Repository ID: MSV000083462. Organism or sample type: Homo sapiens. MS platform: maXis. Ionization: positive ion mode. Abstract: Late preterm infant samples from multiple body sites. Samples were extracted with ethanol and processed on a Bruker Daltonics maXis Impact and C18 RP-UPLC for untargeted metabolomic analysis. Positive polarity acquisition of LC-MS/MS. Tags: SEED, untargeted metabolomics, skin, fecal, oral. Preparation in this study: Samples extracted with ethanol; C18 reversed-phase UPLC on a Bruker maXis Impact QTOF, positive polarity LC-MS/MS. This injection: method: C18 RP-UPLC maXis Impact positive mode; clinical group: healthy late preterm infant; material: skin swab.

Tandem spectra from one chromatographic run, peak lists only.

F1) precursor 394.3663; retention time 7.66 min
Peak m/z	I(rel)
71.088	1385
89.061	5590
107.074	1672
133.089	9999
195.131	9428

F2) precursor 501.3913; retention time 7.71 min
Peak m/z	I(rel)
397.182	60
415.192	207
433.210	324
441.334	114
442.230	56
443.342	61
451.214	71
459.307	51
485.363	58
498.290	204
499.291	109
499.386	1118
501.391	9999

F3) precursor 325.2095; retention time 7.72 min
Peak m/z	I(rel)
184.212	1033
186.228	9999
187.229	855
207.053	210
215.031	406
325.213	1395

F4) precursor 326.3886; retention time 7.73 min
Peak m/z	I(rel)
184.213	229
186.227	2224
187.232	271
326.389	9999

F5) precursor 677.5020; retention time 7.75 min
Peak m/z	I(rel)
337.114	810
338.120	145
365.147	1994
366.151	279
675.483	142
677.501	9999

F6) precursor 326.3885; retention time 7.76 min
Peak m/z	I(rel)
184.211	250
186.228	2102
187.231	288
326.388	9999

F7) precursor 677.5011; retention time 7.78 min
Peak m/z	I(rel)
337.115	748
338.118	205
365.147	1725
366.150	376
367.148	51
675.477	91
677.501	9999

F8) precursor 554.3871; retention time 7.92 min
Peak m/z	I(rel)
331.221	157
551.383	495
554.388	9999

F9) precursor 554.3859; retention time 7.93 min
Peak m/z	I(rel)
327.212	240
551.346	386
551.396	789
551.653	255
552.394	227
554.387	9999

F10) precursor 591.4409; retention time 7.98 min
Peak m/z	I(rel)
393.365	300
411.374	9999
412.376	3208
413.378	414
429.392	359
589.343	342
589.444	9057
591.449	578

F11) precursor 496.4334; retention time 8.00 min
Peak m/z	I(rel)
133.086	3961
439.204	5532
440.213	2640
493.340	9999
494.345	3089

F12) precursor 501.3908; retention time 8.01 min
Peak m/z	I(rel)
261.119	184
415.191	216
433.204	163
498.375	113
499.254	86
499.304	104
499.387	3073
501.389	9999

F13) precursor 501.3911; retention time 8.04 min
Peak m/z	I(rel)
156.082	105
261.111	152
315.184	145
415.195	319
433.200	272
498.293	284
498.378	111
499.307	210
499.390	2712
501.389	9999

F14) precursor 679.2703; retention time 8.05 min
Peak m/z	I(rel)
337.115	4982
338.119	915
365.146	9999
366.149	2116
367.159	342
677.499	4004

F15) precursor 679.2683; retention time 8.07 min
Peak m/z	I(rel)
337.113	5537
338.119	1179
365.146	9999
366.151	2116
367.155	626
677.256	235
677.498	3530

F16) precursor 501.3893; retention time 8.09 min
Peak m/z	I(rel)
89.061	66
386.164	86
415.197	111
433.206	95
451.214	63
498.286	237
498.374	86
499.304	131
499.388	1332
501.390	9999

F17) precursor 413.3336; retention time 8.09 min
Peak m/z	I(rel)
366.419	428
367.415	227
378.422	310
396.432	1764
397.438	510
411.320	185
411.376	171
413.335	9999

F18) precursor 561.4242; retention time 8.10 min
Peak m/z	I(rel)
117.093	1692
163.079	600
325.209	992
559.395	9999

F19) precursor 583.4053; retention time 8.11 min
Peak m/z	I(rel)
169.027	109
563.392	116
580.396	347
580.895	180
581.304	316
581.391	148
581.420	162
583.407	9999

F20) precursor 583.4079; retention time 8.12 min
Peak m/z	I(rel)
109.102	95
175.138	181
267.145	102
463.217	148
580.398	237
580.888	177
581.305	145
581.346	119
581.413	92
583.407	9999

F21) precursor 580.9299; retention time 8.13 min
Peak m/z	I(rel)
89.062	2944
133.090	2846
175.138	4853
337.112	4336
389.266	2622
577.374	3689
577.887	9999
578.380	3884
578.865	2491
579.371	9257

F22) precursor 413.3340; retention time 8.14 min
Peak m/z	I(rel)
95.087	245
121.104	195
149.066	263
366.418	898
367.423	346
378.418	425
396.431	2788
397.433	703
413.335	9999

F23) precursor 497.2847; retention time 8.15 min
Peak m/z	I(rel)
269.146	324
329.090	367
365.205	489
385.161	1634
386.158	418
441.222	4148
442.221	778
443.228	320
495.277	602
495.371	798
497.287	9999

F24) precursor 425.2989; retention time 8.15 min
Peak m/z	I(rel)
152.999	340
180.992	559
425.300	9999

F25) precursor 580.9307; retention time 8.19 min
Peak m/z	I(rel)
145.007	230
152.997	670
162.984	552
180.995	4238
189.000	226
191.015	236
199.005	865
207.010	210
216.995	1006
219.011	856
235.006	3308
236.009	216
237.058	803
244.991	2181
245.994	237
263.002	9999
264.005	867
275.077	320
281.013	265
291.070	399
293.121	374
319.066	1377
320.070	223
337.079	282
347.137	226
375.131	618
393.139	523
449.205	682
450.209	252

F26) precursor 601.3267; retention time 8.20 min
Peak m/z	I(rel)
177.033	287
179.072	1144
180.076	88
197.084	141
213.036	87
215.051	136
233.095	81
241.029	132
259.041	1405
260.045	149
287.111	80
315.105	3757
316.108	489
369.115	125
371.131	162
397.112	129
415.123	120
425.181	101
427.194	182
443.192	323
444.196	86
445.207	214
453.176	99
471.186	998
472.190	199
489.200	118
499.255	1095
500.260	276
501.274	495
502.274	107
527.250	1588
528.255	447
545.263	1553
546.264	426
547.269	96
601.326	9999

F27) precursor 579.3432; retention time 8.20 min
Peak m/z	I(rel)
152.999	884
162.983	781
180.994	4660
191.016	241
199.005	798
216.995	767
219.011	778
235.006	3567
236.009	314
237.059	799
244.991	2016
245.995	303
263.002	9999
264.006	971
265.009	235
275.074	258
281.013	351
291.070	561
293.123	352
319.065	1529
337.076	210
375.129	524
393.143	525
449.205	823

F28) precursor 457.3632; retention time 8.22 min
Peak m/z	I(rel)
107.086	258
125.026	316
127.042	671
149.063	305
149.140	329
153.022	1091
163.119	292
171.032	346
189.171	319
199.030	3137
217.040	604
457.363	9999

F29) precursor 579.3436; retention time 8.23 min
Peak m/z	I(rel)
145.008	243
152.998	732
162.983	761
180.994	4636
188.999	226
191.015	277
199.006	798
207.010	203
216.996	917
219.011	940
235.006	3540
236.009	277
237.058	918
244.991	2107
245.996	208
263.002	9999
264.006	961
275.073	252
281.014	369
291.069	381
293.124	407
319.066	1440
337.077	300
347.135	259
375.130	592
393.141	576
449.204	569

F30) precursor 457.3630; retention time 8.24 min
Peak m/z	I(rel)
127.042	1787
133.105	478
147.121	668
149.064	427
153.021	696
199.029	2780
217.040	731
455.357	522
457.361	9999
